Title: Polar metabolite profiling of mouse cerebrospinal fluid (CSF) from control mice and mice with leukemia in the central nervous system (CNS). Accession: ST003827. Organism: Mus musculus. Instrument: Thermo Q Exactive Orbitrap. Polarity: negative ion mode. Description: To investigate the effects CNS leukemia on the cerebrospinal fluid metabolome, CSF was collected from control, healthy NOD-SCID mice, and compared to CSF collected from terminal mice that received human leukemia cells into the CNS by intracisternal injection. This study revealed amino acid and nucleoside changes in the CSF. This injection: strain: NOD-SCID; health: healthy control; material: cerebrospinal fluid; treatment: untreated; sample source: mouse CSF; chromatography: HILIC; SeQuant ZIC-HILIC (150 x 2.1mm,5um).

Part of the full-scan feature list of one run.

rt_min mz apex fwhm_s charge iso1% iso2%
3.91 278.998 8.2e5 10 - - -
3.91 323.982 7.4e5 6 - - -
3.91 366.970 7.1e5 5 - - -
3.94 155.976 1.1e6 16 - - -
3.94 305.979 9.2e5 8 - - -
3.96 106.996 5.1e6 16 - - -
3.96 812.923 2.8e6 11 - - -
3.96 384.944 1.7e6 17 - - -
3.96 214.995 1.5e6 8 - - -
3.96 134.007 1.3e6 16 - - -
3.99 824.911 4.2e6 32 - - -
3.99 586.933 3.3e6 16 1 21 -
3.99 138.968 1.7e6 11 - - -
3.99 310.978 1.6e6 5 - - -
4.02 618.957 4.0e6 27 - - -
4.02 185.961 1.9e6 29 - - -
4.02 168.046 1.2e6 6 - - -
4.04 228.996 1.8e6 13 - - -
4.04 275.014 1.2e6 3 - - -
4.07 145.014 4.0e6 44 - - -
4.07 416.948 2.6e6 31 - - -
4.07 214.987 2.6e6 6 - - -
4.07 322.989 1.6e6 8 - - -
4.07 156.996 1.4e6 8 - - -
4.07 243.990 1.2e6 6 - - -
4.07 139.023 1.1e6 8 - - -
4.07 261.989 1.1e6 5 - - -
4.07 307.129 8.6e5 10 - - -
4.10 395.176 3.8e6 13 - - -
4.10 262.983 2.5e6 6 - - -
4.10 394.750 2.3e6 8 - - -
4.10 258.004 2.3e6 5 - - -
4.10 257.868 2.3e6 6 - - -
4.12 258.094 3.3e6 13 - - -
4.15 98.743 4.6e6 25 - - -
4.15 230.947 2.7e6 46 - - -
4.15 261.990 2.2e6 7 - - -
4.15 184.023 1.8e6 8 - - -
4.15 302.015 1.3e6 11 - - -
4.17 394.878 1.6e6 4 - - -
4.18 228.008 2.4e6 11 - - -
4.18 233.977 1.5e6 5 - - -
4.19 395.023 1.4e6 5 - - -
4.20 394.758 4.2e6 34 - - -
4.20 87.996 3.4e6 19 - - -
4.20 395.181 3.3e6 11 - - -
4.20 198.002 2.3e6 19 - - -
4.20 229.016 2.0e6 13 - - -
4.20 257.955 1.9e6 8 - - -
4.20 234.985 9.0e5 6 - - -
4.20 383.952 8.9e5 8 - - -
4.23 257.960 3.8e6 6 - - -
4.25 395.016 1.5e6 24 - - -
4.26 394.916 2.4e6 29 - - -
4.28 154.996 3.5e6 13 - - -
4.28 305.979 2.1e6 11 - - -
4.28 127.004 2.0e6 8 - - -
4.28 348.012 1.8e6 17 - - -
4.28 278.999 1.7e6 13 - - -
4.28 350.954 1.4e6 6 - - -
4.31 256.974 4.3e6 12 - - -
4.31 258.091 4.0e6 13 - - -
4.31 395.173 3.7e6 15 - - -
4.31 307.004 3.1e6 40 - - -
4.31 243.985 1.8e6 3 - - -
4.31 149.998 1.4e6 9 - - -
4.31 243.990 1.0e6 11 - - -
4.33 306.843 6.0e5 9 - - -
4.33 168.984 4.8e6 52 - - -
4.33 306.967 4.3e6 24 - - -
4.33 261.973 4.0e6 19 1 29 -
4.33 225.997 3.9e6 7 - - -
4.33 262.983 3.0e6 5 - - -
4.33 82.996 2.6e6 9 - - -
4.33 212.018 1.8e6 8 - - -
4.33 259.963 1.6e6 19 - - -
4.33 322.990 1.3e6 6 - - -
4.36 181.992 3.3e6 48 - - -
4.36 214.987 2.5e6 11 - - -
4.36 228.996 1.5e6 10 - - -
4.38 307.000 1.6e6 6 - - -
4.39 174.002 2.5e6 29 - - -
4.39 214.995 2.5e6 16 - - -
4.41 257.959 3.7e6 8 - - -
4.41 234.970 2.3e6 7 - - -
4.41 293.968 1.2e6 10 - - -
4.41 303.007 1.2e6 6 - - -
4.44 154.995 3.8e6 27 - - -
4.44 258.004 3.0e6 6 - - -
4.44 394.763 2.4e6 6 - - -
4.44 184.023 2.4e6 8 - - -
4.44 229.975 2.0e6 8 - - -
4.44 395.016 2.0e6 10 - - -
4.44 395.023 1.6e6 10 - - -
4.44 307.129 1.3e6 5 - - -
4.47 162.002 4.8e6 21 - - -
4.47 212.984 3.4e6 11 - - -
4.47 202.987 2.4e6 10 - - -
4.49 394.757 5.0e6 7 - - -
4.49 258.095 3.5e6 7 - - -
